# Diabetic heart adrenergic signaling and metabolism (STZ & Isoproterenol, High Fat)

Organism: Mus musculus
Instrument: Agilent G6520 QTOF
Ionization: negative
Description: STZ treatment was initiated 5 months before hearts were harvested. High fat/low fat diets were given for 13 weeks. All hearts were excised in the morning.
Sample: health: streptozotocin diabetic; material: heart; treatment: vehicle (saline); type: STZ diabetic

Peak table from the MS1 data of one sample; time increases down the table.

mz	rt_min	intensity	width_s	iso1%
262.120	6.20	9.9e2	29	-
862.515	6.20	9.8e2	29	-
1001.611	6.20	9.2e2	58	-
538.176	6.22	1.8e3	50	-
241.209	6.22	1.1e3	11	-
991.931	6.22	8.8e2	33	-
881.497	6.24	4.0e3	46	-
891.572	6.24	3.3e3	48	-
311.214	6.24	2.8e3	29	-
800.517	6.24	9.4e2	59	-
778.481	6.24	8.1e2	16	45
900.492	6.25	1.3e3	57	-
958.210	6.25	8.1e2	8	-
256.082	6.27	9.4e2	26	-
380.079	6.27	9.0e2	103	-
254.065	6.27	9.0e2	13	-
582.495	6.27	8.7e2	26	-
558.450	6.28	1.3e3	45	-
407.148	6.28	1.0e3	11	-
845.520	6.28	9.1e2	30	-
769.518	6.30	8.7e2	20	-
907.539	6.32	1.7e3	14	-
92.924	6.33	1.1e3	58	-
158.977	6.33	8.2e2	25	-
739.517	6.35	1.2e3	76	-
143.102	6.37	3.9e3	21	15
159.096	6.37	1.5e3	18	-
908.542	6.37	8.5e2	15	-
797.514	6.38	2.2e3	49	-
141.012	6.38	1.4e3	75	-
359.112	6.38	8.7e2	13	-
769.523	6.38	8.5e2	9	-
882.503	6.40	2.5e3	50	-
522.475	6.40	8.7e2	37	-
750.508	6.42	3.0e3	64	-
343.113	6.42	1.6e3	50	-
227.192	6.42	1.4e3	46	-
806.528	6.42	1.1e3	27	-
841.946	6.43	2.1e3	127	37
110.972	6.43	1.3e3	17	-
798.529	6.43	1.1e3	9	-
185.111	6.45	1.0e3	19	-
292.063	6.47	1.6e3	27	-
919.599	6.47	9.9e2	64	-
1159.965	6.47	9.8e2	352	-
898.477	6.48	8.1e2	5	-
305.239	6.48	8.0e2	8	-
711.918	6.50	8.3e2	12	-
221.062	6.52	1.6e3	41	-
253.210	6.52	9.8e2	10	-
221.065	6.53	1.5e3	18	-
772.512	6.53	1.1e3	48	-
316.107	6.53	1.0e3	23	-
391.277	6.53	8.8e2	44	-
1009.986	6.53	8.1e2	113	-
378.078	6.55	2.2e3	54	-
722.473	6.55	1.5e3	53	-
243.040	6.57	1.6e3	19	-
171.000	6.57	1.4e3	24	-
125.013	6.57	8.6e2	12	-
177.086	6.57	8.5e2	16	-
798.518	6.58	1.3e3	51	-
769.515	6.58	9.5e2	12	-
878.581	6.60	1.0e3	18	-
380.072	6.60	9.1e2	16	-
729.483	6.60	9.0e2	10	-
208.062	6.62	1.1e3	47	-
640.525	6.62	8.7e2	25	-
138.017	6.63	1.2e3	38	-
328.222	6.65	1.5e3	8	-
870.567	6.67	1.5e3	38	38
781.532	6.67	9.8e2	57	-
253.207	6.68	1.0e3	13	-
309.211	6.72	1.7e3	46	-
137.020	6.72	1.2e3	14	-
911.597	6.72	9.9e2	54	-
269.237	6.72	8.1e2	30	-
721.471	6.73	2.4e3	68	-
198.066	6.73	1.0e3	22	-
170.033	6.73	8.3e2	20	-
146.012	6.75	8.7e2	12	-
703.468	6.75	8.4e2	12	-
329.236	6.77	2.1e3	30	-
188.013	6.77	2.0e3	44	-
359.106	6.77	1.1e3	42	-
247.035	6.77	9.6e2	29	-
877.575	6.78	1.7e3	46	-
465.151	6.78	1.1e3	14	-
695.446	6.78	1.1e3	57	-
810.505	6.78	8.5e2	56	-
600.297	6.78	8.1e2	10	-
869.561	6.80	3.4e3	46	-
173.087	6.80	2.8e3	62	-
600.219	6.80	1.2e3	74	-
309.265	6.80	8.0e2	16	-
171.128	6.82	9.3e2	36	-
812.517	6.83	1.3e3	65	-
171.096	6.85	1.6e3	28	-
845.534	6.85	1.6e3	29	-
875.576	6.87	1.4e3	48	-
316.108	6.87	9.0e2	23	-
789.515	6.88	1.7e3	113	-
442.119	6.88	9.9e2	12	-
289.048	6.90	1.1e3	23	-
242.071	6.91	2.5e3	71	-
292.063	6.91	1.5e3	41	-
642.537	6.93	1.0e3	42	-
120.034	6.93	9.5e2	102	-
780.530	6.95	1.7e3	51	-
729.472	6.95	9.1e2	20	-
208.022	6.95	9.0e2	8	-
874.570	6.96	2.2e3	57	-
341.160	6.98	1.2e3	36	-
258.912	6.98	1.2e3	40	-
289.052	6.98	9.2e2	7	-
846.594	7.00	2.5e3	166	-
316.106	7.00	1.0e3	26	-
177.036	7.00	8.1e2	8	-
884.513	7.01	3.4e3	60	41
763.534	7.01	1.0e3	17	-
318.086	7.01	8.2e2	14	-
268.066	7.05	9.8e2	35	-
622.287	7.05	8.6e2	12	-
762.526	7.05	8.0e2	6	-
256.084	7.06	9.7e2	24	-
852.550	7.08	4.3e3	83	-
821.539	7.08	1.4e3	75	-
847.598	7.08	1.4e3	80	-
880.542	7.08	9.6e2	14	-
730.473	7.08	9.1e2	34	-
645.284	7.10	3.7e3	34	38
857.496	7.11	4.3e3	56	-
876.566	7.11	1.8e3	48	-
620.580	7.11	8.6e2	23	50
983.969	7.13	3.1e3	24	20
171.000	7.13	1.4e3	49	-
829.530	7.13	9.2e2	49	-
208.059	7.13	9.0e2	23	-
853.551	7.15	2.1e3	77	-
181.063	7.16	3.8e3	50	-
238.017	7.16	2.4e3	48	-
877.568	7.16	1.3e3	22	-
129.087	7.16	1.2e3	20	-
855.511	7.16	9.2e2	10	-
146.020	7.16	8.1e2	16	-
737.502	7.18	9.3e2	8	-
727.503	7.18	8.9e2	40	48
844.534	7.20	4.2e3	146	-
858.501	7.20	2.7e3	57	-
289.051	7.20	9.6e2	10	-
465.150	7.21	1.2e3	12	-
762.510	7.21	1.1e3	9	-
240.014	7.21	1.1e3	43	-
164.064	7.21	8.1e2	19	-
145.081	7.23	3.0e3	16	-
188.013	7.23	1.3e3	49	-
742.518	7.25	2.5e3	72	-
163.034	7.25	1.1e3	46	-
359.106	7.25	9.5e2	9	-
202.042	7.26	2.2e3	51	-
761.547	7.26	9.8e2	10	-
623.291	7.26	8.4e2	17	-
843.554	7.28	4.1e3	47	-
828.529	7.28	2.1e3	95	-
407.144	7.28	1.5e3	108	-
328.224	7.28	1.0e3	74	-
208.062	7.30	1.1e3	32	-
285.091	7.31	2.5e3	161	24
107.045	7.31	1.0e3	12	-
763.514	7.31	9.4e2	17	-
305.237	7.31	8.4e2	19	-
730.466	7.33	8.1e2	42	-
93.031	7.35	1.6e3	123	-
309.214	7.35	9.4e2	8	-
146.022	7.35	8.3e2	15	-
139.979	7.36	4.1e3	39	-
698.469	7.38	2.2e3	59	-
679.229	7.38	1.6e3	25	38
887.597	7.38	8.6e2	35	71
671.451	7.40	1.4e3	67	45
756.530	7.41	2.4e3	68	56
329.234	7.41	2.4e3	54	28
743.520	7.41	1.4e3	68	-
731.473	7.41	9.8e2	22	-
677.229	7.43	3.5e3	25	34
854.527	7.43	2.1e3	44	-
641.253	7.43	2.0e3	24	34
880.541	7.43	1.6e3	32	-
620.576	7.43	1.2e3	18	-
697.463	7.45	3.0e3	68	-
622.286	7.45	2.8e3	27	-
825.544	7.45	1.7e3	48	-
657.256	7.45	1.2e3	18	-
227.193	7.45	1.1e3	64	-
465.138	7.45	9.8e2	7	-
359.110	7.45	8.5e2	10	-
878.568	7.46	2.6e3	67	-
795.512	7.50	2.8e3	64	45
194.042	7.50	1.0e3	14	-
359.106	7.51	1.1e3	23	31
814.517	7.53	9.2e2	23	-
183.006	7.54	1.1e3	8	-
820.535	7.56	3.6e3	92	-
841.945	7.56	1.7e3	167	-
149.981	7.58	2.7e3	14	-
822.552	7.58	2.6e3	113	-
855.527	7.58	1.4e3	58	-
620.585	7.59	1.0e3	5	-
693.432	7.59	8.3e2	25	-
845.551	7.61	2.1e3	64	-
184.003	7.61	1.2e3	15	-
642.545	7.61	8.8e2	8	65
879.571	7.63	1.7e3	56	-
617.254	7.63	1.0e3	21	-
391.274	7.63	8.8e2	44	-
213.139	7.64	8.8e2	13	-
154.940	7.66	1.7e3	50	-
723.475	7.66	1.5e3	53	-
465.132	7.66	1.2e3	19	-
479.162	7.66	1.1e3	95	-
211.072	7.68	2.2e3	183	14
483.103	7.68	1.7e3	58	-
880.552	7.68	1.4e3	39	-
289.051	7.68	1.1e3	24	-
867.562	7.69	1.8e3	46	-
442.119	7.69	1.1e3	12	-
146.022	7.69	8.4e2	37	-
854.538	7.71	1.9e3	30	-
802.531	7.71	1.5e3	58	-
620.580	7.73	8.5e2	24	-
829.535	7.73	8.5e2	19	-
331.254	7.74	1.7e3	79	-
671.447	7.74	1.3e3	10	-
860.515	7.76	2.6e3	48	37
157.081	7.76	9.0e2	18	-
724.480	7.76	8.3e2	33	-
800.523	7.78	1.9e3	57	64
830.482	7.78	1.5e3	29	55
856.518	7.79	1.3e3	56	-
146.020	7.81	1.1e3	9	-
289.048	7.81	9.1e2	14	-
803.534	7.81	8.0e2	66	-
599.216	7.83	2.4e3	41	-
165.048	7.83	2.3e3	14	14
171.096	7.83	9.5e2	25	-
791.526	7.84	1.4e3	32	-
271.089	7.84	1.3e3	9	-
247.034	7.84	1.2e3	43	-
832.489	7.84	9.4e2	27	-
833.496	7.86	3.6e3	48	58
772.502	7.86	1.8e3	64	-
711.920	7.86	8.5e2	29	-
814.517	7.86	8.0e2	21	58
859.510	7.88	4.2e3	52	-
571.272	7.88	1.8e3	17	36
845.551	7.88	1.7e3	26	-
176.038	7.88	1.3e3	63	-
271.086	7.88	1.1e3	22	-
258.912	7.88	9.3e2	53	-
145.085	7.88	8.7e2	19	-
777.533	7.89	1.4e3	95	-
253.208	7.89	9.9e2	76	-
136.001	7.89	8.9e2	11	-
762.493	7.91	2.3e3	58	48
172.951	7.91	1.9e3	130	-
642.539	7.91	1.0e3	47	-
157.079	7.91	8.1e2	20	-
576.469	7.93	1.2e3	35	-
224.051	7.93	1.0e3	15	-
135.027	7.93	8.7e2	16	-
443.118	7.94	1.9e3	67	32
328.222	7.94	8.7e2	9	-
806.526	7.94	8.5e2	7	-
442.123	7.96	1.4e3	55	-
149.055	7.98	4.2e3	12	12
115.071	7.98	3.4e3	14	-
120.035	7.98	1.2e3	64	-
562.494	7.98	1.2e3	11	-
832.483	7.98	1.2e3	6	-
671.448	7.98	1.0e3	23	-
597.512	7.99	3.1e3	43	-
698.467	7.99	1.2e3	18	-
776.530	8.01	3.9e3	119	-
248.965	8.03	1.0e3	17	-
130.067	8.03	8.9e2	6	-
171.129	8.03	8.9e2	22	-
538.495	8.04	1.8e3	36	-
751.517	8.04	1.2e3	49	-
832.500	8.04	9.9e2	7	-
541.124	8.04	8.6e2	16	-
769.525	8.06	1.4e3	101	-
749.487	8.06	8.5e2	17	-
441.119	8.08	3.3e3	74	-
658.560	8.09	8.4e2	34	-
762.501	8.11	1.6e3	32	-
309.211	8.11	1.3e3	37	-
635.191	8.11	1.2e3	54	-
479.162	8.11	8.8e2	24	-
724.488	8.11	8.2e2	14	-
277.207	8.13	2.4e3	77	-
539.123	8.13	1.7e3	24	-
723.483	8.14	1.1e3	25	-
885.525	8.14	9.8e2	28	-
796.515	8.14	8.4e2	4	-
563.503	8.16	8.0e2	21	-
183.956	8.17	3.1e3	15	-
883.528	8.17	2.2e3	24	-
328.952	8.19	2.3e3	13	-
514.269	8.19	2.2e3	14	33
475.944	8.19	1.2e3	12	-
465.122	8.19	8.9e2	10	-
965.975	8.22	1.7e3	151	-
330.954	8.22	1.5e3	13	-
227.193	8.22	9.9e2	50	-
907.561	8.24	1.9e3	38	-
761.514	8.24	1.7e3	49	-
289.045	8.24	9.5e2	19	-
872.530	8.24	8.9e2	11	-
292.977	8.24	8.4e2	17	-
194.041	8.26	1.8e3	16	-
418.988	8.26	1.3e3	23	-
116.958	8.26	1.1e3	58	-
836.986	8.26	9.6e2	11	-
227.195	8.26	9.5e2	8	-
410.116	8.27	2.2e3	24	-
931.558	8.27	1.9e3	30	55
580.952	8.27	1.7e3	11	28
206.034	8.27	1.4e3	5	-
913.540	8.27	9.9e2	27	-
830.974	8.27	8.9e2	14	-
564.981	8.29	3.8e3	15	18
598.482	8.29	3.6e3	31	54
562.501	8.29	2.0e3	27	-
145.983	8.29	9.9e2	32	-
401.935	8.29	9.6e2	17	-
929.546	8.29	8.2e2	35	-
558.972	8.31	2.4e3	16	15
288.965	8.31	1.6e3	21	-
433.961	8.31	1.6e3	14	-
916.565	8.31	9.5e2	32	-
689.992	8.31	8.9e2	15	-
1006.552	8.31	8.2e2	29	-
544.995	8.32	2.5e3	19	16
815.003	8.32	2.4e3	15	25
808.996	8.32	1.9e3	18	-
852.567	8.32	1.1e3	13	-
421.213	8.34	2.4e3	62	37
329.229	8.34	2.0e3	30	-
544.002	8.34	1.8e3	22	-
408.137	8.34	1.5e3	21	-
171.095	8.34	9.9e2	13	-
419.982	8.36	1.8e3	20	-
871.514	8.36	1.8e3	43	-
915.559	8.36	1.5e3	33	-
940.012	8.36	1.3e3	19	-
629.161	8.36	1.2e3	31	-
908.565	8.36	1.1e3	38	-
536.992	8.37	3.6e3	26	-
538.989	8.37	1.4e3	21	-
211.126	8.39	3.9e3	14	14
794.024	8.39	1.9e3	25	-
108.008	8.41	1.3e3	59	-
889.550	8.41	1.2e3	32	-
872.516	8.41	1.1e3	30	-
701.461	8.41	8.7e2	26	53
670.010	8.41	8.1e2	32	-
180.029	8.42	2.5e3	12	-
934.007	8.42	8.8e2	22	-
660.142	8.42	8.1e2	25	-
789.013	8.44	1.1e3	28	-
1065.031	8.44	1.0e3	9	-
751.516	8.46	8.9e2	8	-
917.565	8.47	1.2e3	35	54
937.984	8.47	1.1e3	38	-
184.091	8.47	1.1e3	16	-
236.085	8.47	9.5e2	15	-
525.013	8.47	9.5e2	27	-
914.025	8.47	9.4e2	34	-
899.535	8.49	2.5e3	60	-
787.016	8.49	2.2e3	49	-
699.459	8.49	1.6e3	35	61
895.510	8.51	1.1e3	38	-
423.083	8.52	3.2e3	17	-
255.006	8.52	8.7e2	22	-
891.533	8.54	4.3e3	62	-
128.024	8.54	2.3e3	8	-
901.541	8.54	8.4e2	38	-
391.274	8.56	1.6e3	17	28
1024.062	8.56	1.1e3	13	-
912.569	8.56	1.1e3	24	-
422.086	8.56	1.0e3	16	-
885.542	8.56	8.6e2	22	-
912.026	8.57	1.6e3	35	-
202.101	8.57	1.3e3	13	-
1065.045	8.57	8.5e2	6	-
136.886	8.64	8.6e2	29	-
376.023	8.66	3.5e3	41	-
900.539	8.66	1.6e3	61	-
375.028	8.67	2.2e3	19	-
210.037	8.72	2.9e3	14	-
